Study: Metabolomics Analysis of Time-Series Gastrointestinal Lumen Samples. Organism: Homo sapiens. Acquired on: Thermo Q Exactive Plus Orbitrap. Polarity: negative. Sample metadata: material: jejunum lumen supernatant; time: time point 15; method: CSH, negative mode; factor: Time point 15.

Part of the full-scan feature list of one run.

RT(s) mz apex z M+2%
97 364.212 1.0e5 - -
97 214.065 1.5e5 - -
97 242.984 1.0e5 - -
97 387.229 9.0e5 1 34
97 212.020 8.6e5 - -
97 397.258 2.6e5 1 -
97 336.963 1.1e5 - -
98 127.000 2.8e5 - -
98 114.935 1.6e5 - -
98 171.138 1.5e5 - -
98 212.048 1.4e5 - -
98 223.019 1.2e5 - -
98 212.926 2.3e5 - -
98 374.893 2.0e5 - -
98 261.133 1.8e5 - -
98 211.226 1.5e5 - -
98 418.912 1.0e5 - -
99 116.971 1.7e5 - -
99 336.908 1.3e5 - -
99 436.282 2.8e5 - -
99 487.181 1.6e5 - -
99 194.905 1.0e5 - -
100 409.203 4.8e5 1 40
100 137.026 3.5e5 - -
100 395.219 2.4e5 - -
100 435.274 1.0e5 - -
101 489.276 3.9e5 1 -
101 299.005 1.9e5 - -
101 218.005 1.5e5 - -
101 493.208 1.1e5 - -
101 121.028 1.0e5 - -
101 427.181 4.3e5 - -
101 353.195 4.2e5 - -
101 341.268 4.0e5 1 -
101 321.203 3.0e5 - -
101 417.222 2.8e5 - -
101 311.175 1.7e5 - -
101 507.440 1.6e5 - -
101 529.422 1.6e5 - -
101 246.980 1.5e5 - -
